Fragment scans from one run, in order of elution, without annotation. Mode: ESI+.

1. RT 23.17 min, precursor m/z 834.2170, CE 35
```
"333.0704","100"
"339.0164","45"
"334.1928","39"
"318.0975","19"
"340.0787","17"
"495.0573","16"
"496.1331","7"
"319.1492","6"
"321.0767","6"
"375.1065","5"
"317.0212","4"
"477.0389","3"
"816.0076","3"
"500.9938","2"
"814.9738","2"
"502.0786","2"
"322.1534","2"
"671.0584","2"
"376.1104","2"
```

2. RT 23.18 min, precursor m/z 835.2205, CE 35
```
"753.8195","100"
"752.8544","97"
"794.3879","90"
"682.8519","71"
"566.0876","70"
"696.2204","63"
"731.4767","62"
"813.2979","55"
"780.4868","52"
"454.3198","52"
"817.3892","48"
"398.9220","44"
"495.2100","42"
"498.2969","39"
"318.1366","37"
"697.9709","28"
"338.9410","22"
"803.4480","20"
"727.6725","19"
"541.3041","14"
```

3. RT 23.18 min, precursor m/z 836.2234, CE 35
```
"803.6262","100"
"810.7175","77"
"802.6273","62"
"719.0877","58"
"817.8170","56"
"618.3420","49"
"821.2838","42"
"753.8967","41"
"696.6387","38"
"701.5384","36"
"653.1674","33"
"389.0638","33"
"755.6450","32"
"796.5878","30"
"341.3443","27"
"674.5369","23"
"412.3189","22"
"818.7954","21"
"766.8328","21"
"687.3077","20"
"757.5579","19"
"376.0698","19"
"739.5597","19"
"333.2001","17"
"795.0615","17"
"308.2751","15"
"656.1230","14"
"646.5804","14"
```

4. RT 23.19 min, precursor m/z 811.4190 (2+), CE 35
```
"736.6797","100"
"680.1070","63"
"680.9665","21"
"666.4700","19"
"737.5247","19"
"1165.4860","18"
"722.6671","17"
"1164.4990","17"
"788.1459","15"
"1222.4440","9"
"1221.5300","8"
"665.7267","8"
"793.8548","7"
"1065.4052","7"
"1066.4965","6"
"727.6682","6"
"1166.5385","5"
"793.1949","4"
"728.5193","4"
"1223.3641","4"
"994.4031","3"
"995.3862","3"
"538.2385","3"
"308.2345","3"
"788.9147","3"
"723.3884","2"
"671.2486","2"
```

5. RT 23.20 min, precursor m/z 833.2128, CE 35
```
"333.0402","100"
"339.0474","47"
"494.9509","27"
"318.1620","18"
"671.1255","16"
"375.2452","14"
"815.1602","10"
"653.1525","8"
"694.6425","7"
"797.2713","6"
"814.0631","5"
"320.9561","5"
"678.6265","5"
"476.9255","4"
"772.1155","4"
"743.2474","3"
"525.2560","3"
"555.0812","3"
"701.0418","3"
"501.0535","3"
"272.9923","3"
"657.3546","2"
"759.2125","2"
"801.2486","2"
"727.3865","2"
```

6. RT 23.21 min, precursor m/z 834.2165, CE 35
```
"333.1196","100"
"339.0156","38"
"334.1249","27"
"318.0663","16"
"495.0638","13"
"340.0363","11"
"375.2017","5"
"321.0775","4"
"496.0528","4"
"319.1339","4"
"317.0851","4"
"477.1281","3"
"814.9544","2"
"500.9666","2"
```

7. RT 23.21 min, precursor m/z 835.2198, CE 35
```
"752.3917","100"
"818.1091","69"
"794.6848","65"
"803.4868","65"
"696.8908","53"
"553.0557","46"
"338.9666","45"
"802.4205","45"
"759.2913","42"
"356.2958","38"
"299.2952","35"
"673.2564","31"
"469.1554","31"
"461.3691","30"
"244.9133","30"
"436.1773","28"
"744.3907","24"
"808.4227","21"
"739.5334","20"
"761.5532","18"
"308.2081","17"
"792.3594","17"
"497.1962","17"
"335.2653","16"
"650.2803","16"
"319.2379","15"
"738.5977","15"
"407.9714","11"
```

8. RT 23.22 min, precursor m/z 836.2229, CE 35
```
"732.8729","100"
"753.0999","83"
"803.6171","77"
"688.4005","49"
"498.3571","40"
"754.0511","38"
"770.4904","36"
"532.1321","30"
"682.2082","29"
"714.0497","28"
"730.1644","28"
"674.4921","28"
"746.0464","26"
"696.3866","25"
"334.1445","25"
"719.4901","24"
"810.6021","24"
"403.4303","24"
"804.5778","22"
"455.9843","20"
"773.1612","19"
"739.9056","19"
"733.8652","17"
"412.9016","17"
"608.4609","17"
"454.1297","17"
"333.3440","16"
"660.3741","15"
```

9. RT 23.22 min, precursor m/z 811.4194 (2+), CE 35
```
"736.5939","100"
"680.0178","65"
"666.0507","21"
"1164.4927","19"
"1165.4912","17"
"737.5259","17"
"722.6556","17"
"788.1107","14"
"680.9227","13"
"1221.5107","8"
"1222.4761","8"
"1066.4525","7"
"1065.4011","7"
"793.3586","5"
"723.4594","5"
"1166.5059","4"
"788.8917","4"
"994.3798","4"
"728.5352","4"
"308.2061","4"
"666.9409","4"
"727.7234","4"
"794.0050","4"
"995.3848","3"
"1223.5065","3"
"657.6768","2"
```

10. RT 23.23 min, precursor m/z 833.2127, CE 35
```
"333.1228","100"
"339.1567","42"
"495.1191","26"
"318.1180","23"
"710.2344","12"
"671.1231","9"
"374.9639","8"
"814.8607","8"
"477.2381","7"
"321.3802","5"
"733.4934","5"
"692.8999","5"
"317.2811","5"
"809.7370","4"
"795.6882","4"
"713.6390","3"
"536.0906","3"
"688.2698","3"
"756.6439","3"
"399.0002","3"
"320.7736","2"
"386.9010","2"
"461.8744","2"
```

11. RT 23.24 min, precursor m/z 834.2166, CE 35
```
"333.0027","100"
"339.0416","40"
"318.1168","15"
"495.0862","14"
"375.1132","6"
"501.0391","4"
"316.9730","4"
"321.1620","3"
"670.9649","2"
"477.1625","2"
"814.9286","2"
```

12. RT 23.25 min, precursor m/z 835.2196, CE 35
```
"802.7319","100"
"696.0187","80"
"752.6165","56"
"333.0243","33"
"794.1686","28"
"801.8462","27"
"739.0126","24"
"467.4316","19"
"687.6981","18"
"817.2426","17"
"803.6735","15"
"334.1209","14"
"722.3646","13"
"644.2976","12"
"347.2654","12"
"704.3917","12"
"497.3807","11"
"351.2899","10"
"248.8084","9"
"436.6599","9"
"335.0867","8"
"410.2259","8"
"724.8307","7"
"810.6028","7"
"655.3057","7"
"784.6848","7"
"808.6400","7"
"753.3311","7"
```

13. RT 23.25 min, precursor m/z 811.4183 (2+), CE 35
```
"736.9904","100"
"736.2626","95"
"680.4933","67"
"679.7168","56"
"666.1028","40"
"1164.4489","37"
"722.6158","29"
"1165.4977","20"
"1221.5466","20"
"788.5439","20"
"1065.3904","16"
"793.1777","15"
"787.7668","13"
"1222.5408","12"
"1066.4414","12"
"727.8956","12"
"994.3430","8"
"723.4742","7"
"1166.4772","7"
"666.8836","6"
"308.2020","5"
"995.4167","5"
"793.9863","5"
"657.9586","4"
"1223.5115","4"
"670.9665","4"
"538.2803","4"
"737.9705","4"
```

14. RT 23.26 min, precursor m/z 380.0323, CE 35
```
"312.0032","100"
"311.2093","36"
"310.1531","9"
```

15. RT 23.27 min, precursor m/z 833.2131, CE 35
```
"333.0539","100"
"338.9806","29"
"495.0536","16"
"317.9886","16"
"321.2578","6"
"375.0618","4"
"796.9952","4"
"793.3489","3"
"641.9240","3"
"803.8691","3"
"815.0578","2"
"477.1465","2"
"705.7258","2"
```

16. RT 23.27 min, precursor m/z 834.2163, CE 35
```
"802.6103","100"
"333.0552","77"
"752.6420","51"
"334.2172","48"
"695.6563","23"
"712.1574","20"
"810.2720","20"
"811.3632","18"
"817.5072","18"
"338.8815","18"
"495.9285","17"
"340.1597","15"
"655.2227","14"
"375.1503","14"
"825.6872","13"
"671.0092","13"
"816.3671","12"
"798.9839","12"
"794.2894","12"
"815.5109","11"
"563.0202","10"
"738.4288","10"
"584.8857","10"
"792.7399","10"
"502.2677","10"
"789.5225","10"
"790.1356","9"
"575.9178","9"
```

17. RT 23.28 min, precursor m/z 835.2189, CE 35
```
"803.3550","100"
"802.3168","98"
"696.0062","95"
"793.9207","83"
"753.1051","66"
"752.3839","38"
"681.7291","35"
"743.1868","35"
"734.7014","33"
"339.1001","29"
"816.8504","28"
"819.2452","25"
"472.2916","23"
"795.5662","22"
"688.0245","20"
"808.5865","20"
"726.9304","20"
"497.2452","19"
"334.3430","19"
"682.6408","17"
"772.8201","16"
"636.0575","16"
"318.9407","16"
"743.8351","16"
"624.2711","15"
"821.0114","15"
"778.2558","14"
"782.0620","13"
```

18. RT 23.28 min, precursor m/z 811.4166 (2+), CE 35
```
"736.9366","100"
"680.0912","83"
"736.2979","54"
"666.1611","30"
"1164.4636","25"
"788.1808","20"
"1165.4725","18"
"723.0546","18"
"680.9977","15"
"1065.4076","13"
"1221.4318","13"
"1222.4520","13"
"793.0745","13"
"722.2806","9"
"727.6981","8"
"1066.4739","7"
"994.3577","6"
"1166.4255","5"
"794.0722","5"
"666.9916","5"
"995.3647","5"
"788.9002","5"
"737.9531","4"
"308.1925","4"
"538.2651","4"
"780.5451","3"
"728.5239","3"
"439.1907","3"
```

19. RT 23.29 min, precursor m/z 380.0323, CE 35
```
"311.9654","100"
"311.1837","30"
"310.0949","7"
```

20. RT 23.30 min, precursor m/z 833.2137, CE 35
```
"333.0731","100"
"339.0646","42"
"318.0618","18"
"495.1816","14"
"809.7812","9"
"375.2904","7"
"501.0425","6"
"321.1676","4"
"815.1019","4"
"317.2119","3"
"355.1068","3"
"671.1495","3"
"477.2324","3"
"609.2769","3"
"392.4370","3"
"603.3127","2"
"759.2319","2"
"736.6679","2"
"439.4830","2"
"289.9891","2"
"796.6797","2"
"605.3735","2"
```

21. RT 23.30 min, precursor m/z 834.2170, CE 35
```
"802.4758","100"
"752.2733","60"
"681.8581","39"
"333.0529","38"
"808.7855","35"
"809.9374","30"
"813.7626","27"
"695.7356","25"
"339.2221","22"
"496.0405","21"
"815.6370","20"
"793.8452","20"
"668.0743","19"
"715.3685","19"
"742.0513","18"
"334.1658","18"
"495.2548","16"
"810.8343","16"
"747.3694","15"
"671.8699","15"
"623.9510","13"
"509.3649","11"
"478.1479","10"
"651.3683","10"
"456.0183","10"
"606.3565","10"
"457.0893","10"
"745.8937","10"
```

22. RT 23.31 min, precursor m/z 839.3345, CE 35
```
"659.1108","100"
"821.1711","97"
"627.3008","28"
"820.3792","27"
"789.1669","25"
"807.3370","18"
"677.1924","14"
"779.0178","11"
"367.1903","8"
"657.5163","7"
"522.0896","7"
"508.9925","7"
"646.9517","6"
"801.8685","5"
"709.3749","5"
"710.7884","5"
"761.9368","5"
"583.3354","5"
"806.0320","5"
"800.7195","4"
"724.2803","4"
"788.2101","4"
"676.2535","4"
"611.4772","4"
"717.8928","4"
"645.3217","4"
"653.5239","3"
"764.9554","3"
```

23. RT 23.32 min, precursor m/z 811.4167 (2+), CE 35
```
"736.5492","100"
"680.0439","68"
"666.0760","26"
"1164.4996","21"
"788.0703","18"
"737.4256","16"
"1165.4250","14"
"1221.4231","11"
"723.0712","10"
"680.9315","10"
"1065.3792","8"
"722.3391","8"
"793.1541","8"
"1222.4871","8"
"727.6337","7"
"794.0272","6"
"1066.3718","5"
"788.9804","5"
"994.4260","4"
"666.9308","4"
"1166.4424","4"
"308.1779","4"
"1223.4354","3"
"995.5248","3"
"728.5449","2"
"671.1054","2"
"780.5285","2"
"456.1790","2"
```

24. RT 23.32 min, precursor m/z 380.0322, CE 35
```
"311.9576","100"
"310.9878","24"
"310.0079","7"
```

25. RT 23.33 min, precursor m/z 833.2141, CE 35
```
"333.0367","100"
"339.1019","54"
"318.1458","16"
"495.1097","9"
"809.7012","8"
"375.1165","8"
"814.2209","7"
"501.0188","6"
"551.3183","5"
"718.3050","5"
"320.9910","5"
"750.1545","5"
"588.4525","4"
"476.9831","4"
"281.0987","4"
"816.6082","4"
"759.1185","4"
"582.9020","4"
"267.1274","4"
"316.7937","3"
"631.2806","3"
"790.9293","3"
"701.4730","3"
"504.0700","3"
"789.6257","3"
"688.5581","2"
"345.0489","2"
"456.3304","2"
```

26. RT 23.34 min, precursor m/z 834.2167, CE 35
```
"802.7260","100"
"793.7851","63"
"664.5117","30"
"759.9150","29"
"816.3888","29"
"339.1208","28"
"695.7677","26"
"752.4873","25"
"334.1602","24"
"682.1844","23"
"658.1828","22"
"794.3893","22"
"809.6697","21"
"814.9555","21"
"738.4194","15"
"486.1176","15"
"333.0002","15"
"400.2979","15"
"281.2608","15"
"813.8307","14"
"340.1440","14"
"778.4349","14"
"657.4372","14"
"723.2772","13"
"731.6380","13"
"785.1351","12"
"808.4337","12"
"641.0919","12"
```

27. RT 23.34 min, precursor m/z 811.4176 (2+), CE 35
```
"737.0103","100"
"736.2364","55"
"680.3371","48"
"679.7188","43"
"722.6497","30"
"1164.4622","26"
"666.1200","25"
"1165.4625","23"
"680.9798","21"
"1221.4858","14"
"788.3112","14"
"1065.4706","14"
"1222.4863","13"
"793.1689","13"
"727.7448","12"
"1166.5807","10"
"994.2911","8"
"787.7095","8"
"1066.4735","7"
"723.5720","6"
"793.8314","6"
"995.3109","6"
"666.9183","5"
"308.2563","4"
"788.9170","4"
"671.3577","4"
"1223.4504","3"
"538.3389","2"
```

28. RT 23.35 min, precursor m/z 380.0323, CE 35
```
"311.9192","100"
"311.1401","29"
"310.0786","8"
```

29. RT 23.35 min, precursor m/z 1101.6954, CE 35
```
"665.2510","100"
"647.2925","34"
"1083.4258","23"
"485.2981","23"
"607.2905","15"
"1043.3857","14"
"486.3121","13"
"372.3015","6"
"632.3167","6"
"339.0550","5"
"988.4231","5"
"892.4689","5"
"891.4537","4"
"504.3253","4"
"970.5280","4"
"514.2482","3"
"859.1976","3"
"536.3741","3"
"357.2932","3"
"875.0726","2"
```

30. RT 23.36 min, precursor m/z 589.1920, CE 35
```
"559.0667","100"
"571.0181","71"
"311.0556","32"
"419.1750","31"
"335.2147","27"
"323.1289","22"
"344.9356","18"
"413.1563","17"
"541.1580","17"
"199.0463","16"
"307.0870","13"
"332.1824","12"
"340.9015","12"
"321.0846","11"
"191.0072","10"
"280.2908","9"
"515.2864","9"
"426.4420","9"
"543.5040","9"
"433.0336","8"
"218.8192","8"
"553.8039","8"
"363.3049","8"
"461.0356","8"
"441.4739","7"
"339.1646","6"
"379.0431","5"
"394.7813","5"
```

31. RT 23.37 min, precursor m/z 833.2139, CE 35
```
"333.1793","100"
"809.4468","39"
"339.1007","37"
"318.1309","15"
"704.6880","14"
"745.1725","12"
"495.2847","10"
"754.8687","10"
"801.1048","10"
"778.3662","7"
"701.9419","7"
"815.6393","7"
"355.2535","6"
"744.3355","6"
"640.4384","6"
"811.6131","5"
"781.9133","5"
"710.8740","5"
"374.9901","5"
"717.8147","4"
"698.6219","4"
"281.0528","4"
"810.2927","4"
"760.5796","4"
"749.4142","4"
"675.1443","3"
"683.6691","3"
"667.0630","3"
```

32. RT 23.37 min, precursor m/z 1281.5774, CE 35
```
"697.2632","100"
```

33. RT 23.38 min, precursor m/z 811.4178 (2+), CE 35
```
"736.5917","100"
"680.1374","71"
"666.0754","22"
"1164.4707","18"
"737.4064","15"
"1165.5227","14"
"723.0244","13"
"788.5297","10"
"1221.4888","9"
"1065.3685","9"
"1222.4751","8"
"787.7707","7"
"722.3150","7"
"793.5251","7"
"1066.4219","6"
"994.3442","5"
"666.9952","4"
"727.5538","4"
"1166.4921","4"
"995.3587","4"
"792.7195","3"
"308.2693","3"
"1223.5232","3"
"728.4456","3"
"611.4837","2"
"681.3813","2"
```

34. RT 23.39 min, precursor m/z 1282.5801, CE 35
```
"1090.3459","100"
"782.6600","42"
"1150.1840","20"
"1122.9003","15"
"907.5917","15"
"1246.3038","13"
"1096.4832","11"
```

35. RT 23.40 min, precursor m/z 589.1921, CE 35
```
"559.0784","100"
"323.0545","69"
"311.0485","35"
"541.0889","32"
"303.1486","25"
"523.3150","23"
"335.1249","20"
"347.2748","16"
"571.2537","16"
"291.2822","15"
"401.0010","15"
"315.0754","13"
"376.9819","13"
"505.1857","12"
"341.0234","11"
"436.9531","10"
"383.2067","10"
"325.2416","8"
"558.4550","8"
"567.8879","8"
"241.0749","7"
"515.2220","6"
"570.2543","6"
"251.1561","6"
"373.2746","5"
"193.0747","4"
"417.1617","4"
"465.3654","4"
```

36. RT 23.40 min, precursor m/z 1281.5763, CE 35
```
"416.4141","100"
"815.0872","83"
```

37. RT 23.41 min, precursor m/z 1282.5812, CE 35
```
"1022.3120","100"
"654.2086","76"
```

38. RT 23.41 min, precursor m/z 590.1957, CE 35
```
"323.0941","100"
"311.2310","75"
"508.8154","73"
"542.1154","70"
"578.0747","47"
"499.4053","38"
"324.1530","37"
"501.9754","36"
"366.0347","34"
"422.4015","33"
"420.1260","32"
"524.2253","31"
"257.1683","31"
"572.3290","29"
"312.2476","28"
"475.3234","27"
"362.0337","25"
"560.1763","22"
"418.1957","22"
"559.3915","21"
"575.6984","21"
"515.3694","20"
"369.9345","18"
"335.1323","17"
"386.2499","16"
"523.3790","16"
"515.9828","16"
"514.3492","15"
```

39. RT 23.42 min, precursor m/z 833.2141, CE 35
```
"333.0910","100"
"814.8732","73"
"809.7446","47"
"689.0177","30"
"688.2995","25"
"724.9350","20"
"818.2619","20"
"338.9045","18"
"793.7646","17"
"583.0578","13"
"737.8188","12"
"375.1852","11"
"607.0313","11"
"595.9155","11"
"318.1622","11"
"792.2609","11"
"764.8594","10"
"293.2654","9"
"726.8423","9"
"250.9533","9"
"670.4865","9"
"707.2778","9"
"633.3292","8"
"682.8615","8"
"637.2156","8"
"611.8220","8"
"268.9389","7"
"566.3975","7"
```

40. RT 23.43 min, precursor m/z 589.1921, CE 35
```
"559.1357","100"
"323.1849","63"
"401.2090","37"
"311.1201","36"
"541.2125","35"
"522.8872","33"
"291.2433","18"
"570.7850","16"
"353.3285","15"
"315.1376","14"
"505.0903","12"
"419.3177","11"
"523.4886","10"
"335.2118","10"
"364.7939","9"
"175.1434","9"
"279.3154","8"
"378.9205","8"
"347.2419","7"
"337.4026","7"
"377.1429","7"
"229.1265","7"
"395.1320","7"
"240.9595","7"
"217.1648","7"
"428.1809","6"
"251.3093","6"
"197.1734","6"
```

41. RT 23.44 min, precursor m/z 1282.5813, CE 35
```
"1253.5942","100"
"1257.9714","45"
"1250.0748","26"
"907.5651","22"
"838.7911","18"
"1206.8368","11"
"818.1561","9"
"938.7667","9"
"1102.1844","9"
"1085.7766","6"
"914.1853","4"
"877.3842","3"
```

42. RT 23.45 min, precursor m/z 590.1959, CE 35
```
"560.1717","100"
"324.1367","65"
"311.0266","52"
"323.3226","47"
"542.2028","47"
"460.4905","27"
"572.2228","24"
"443.4218","21"
"438.0321","21"
"308.1930","19"
"351.8458","18"
"379.4009","18"
"312.2281","16"
"401.9860","15"
"573.2659","14"
"569.2589","13"
"194.9860","13"
"523.8890","12"
"316.2049","11"
"428.3425","11"
"458.0706","9"
"408.7985","9"
"181.1943","9"
"361.9888","8"
"272.2983","7"
"424.2978","7"
"365.7515","7"
"341.0970","7"
```

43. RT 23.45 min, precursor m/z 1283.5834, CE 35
```
"1085.5609","100"
"1236.6254","83"
"936.0815","82"
"657.2664","44"
"1233.5239","44"
"552.2446","26"
```

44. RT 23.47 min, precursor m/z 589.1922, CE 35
```
"323.3509","100"
"534.7288","76"
"559.1260","63"
"505.0281","53"
"377.1867","47"
"419.1486","34"
"508.8944","33"
"440.8762","27"
"523.1053","24"
"280.3124","24"
"544.3112","22"
"359.2906","21"
"243.1972","18"
"546.5550","17"
"503.0020","15"
"571.2414","15"
"279.2081","15"
"379.2076","14"
"511.1729","13"
"434.3151","12"
"360.9463","11"
"251.2726","11"
"572.0544","10"
"365.1380","10"
"281.1552","9"
"557.4925","9"
"545.3098","8"
"553.0977","7"
```

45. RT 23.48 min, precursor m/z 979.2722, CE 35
```
"347.0696","100"
"332.2182","21"
"846.8343","18"
"339.0947","12"
"389.1891","9"
"479.1830","6"
"859.7228","6"
"321.0476","6"
"331.3036","5"
"508.9713","4"
"289.0915","4"
"317.2245","4"
"465.1113","4"
"935.7007","4"
"413.4185","3"
"579.0790","3"
"347.6887","3"
"952.2280","3"
"359.1391","3"
"887.6862","3"
"594.5831","2"
"349.9938","2"
"942.8804","2"
"454.8867","2"
```

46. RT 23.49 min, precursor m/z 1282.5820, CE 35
```
"387.3741","100"
```

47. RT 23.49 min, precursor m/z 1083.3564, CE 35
```
"1009.6167","100"
"880.6160","90"
"995.5853","52"
"954.5372","37"
"886.3455","23"
"814.2229","22"
"732.2841","22"
"598.4753","17"
"1049.7109","17"
"356.3726","16"
"849.8805","15"
"965.8286","15"
"671.5282","15"
"593.4276","14"
"840.3452","14"
"958.1270","12"
"580.3485","11"
"907.5001","11"
"1011.6045","11"
"1048.4684","10"
"745.0678","8"
"986.8591","7"
"1054.4434","7"
```

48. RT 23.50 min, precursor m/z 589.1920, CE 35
```
"558.9534","100"
"571.0380","72"
"323.1733","71"
"377.3256","67"
"310.8664","47"
"303.1968","36"
"467.2739","33"
"489.4258","32"
"460.4263","26"
"233.2107","25"
"571.7034","25"
"561.2203","17"
"259.0949","17"
"297.1685","16"
"380.7390","15"
"379.3573","12"
"309.2733","12"
"459.1254","9"
"523.0531","8"
"553.3829","8"
"517.2272","7"
"416.8284","7"
"226.8391","7"
"372.3641","5"
"473.1851","5"
```

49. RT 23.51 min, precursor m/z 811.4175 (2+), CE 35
```
"736.5184","100"
"680.0320","69"
"680.9055","16"
"1164.4688","16"
"666.5142","14"
"737.4877","14"
"788.0384","13"
"1165.4813","13"
"1221.4708","11"
"665.8222","11"
"793.6446","10"
"722.3453","10"
"1065.4440","9"
"722.9554","9"
"1222.4840","9"
"788.9503","6"
"994.3216","6"
"727.6594","5"
"1066.4604","4"
"308.2448","4"
"1166.4142","4"
"728.4487","4"
"792.7198","3"
"1223.4932","2"
"657.8587","2"
```

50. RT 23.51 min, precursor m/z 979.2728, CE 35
```
"347.2243","100"
"332.1807","25"
"846.7631","23"
"389.0985","19"
"851.9871","15"
"861.9708","14"
"339.0869","13"
"791.7580","13"
"927.4926","11"
"942.3100","9"
"596.6732","9"
"859.4169","7"
"537.4012","7"
"521.0771","7"
"570.1582","7"
"961.9963","7"
"958.4838","6"
"641.3066","6"
"557.2587","6"
"302.9963","5"
"316.0222","5"
"675.0350","5"
"905.0038","5"
"465.3629","5"
"817.1384","5"
"941.6569","5"
"503.1241","4"
"655.5867","4"
```

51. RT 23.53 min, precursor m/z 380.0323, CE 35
```
"311.9404","100"
"311.0987","33"
"309.9763","8"
```

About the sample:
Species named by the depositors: Spinacia oleracea
Mass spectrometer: LTQ-FT (Thermo Fisher Scientific)
Sample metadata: cultivar: Wasesaradaakari; tissue: leaf; organism: Spinacia oleracea; treatment: no film
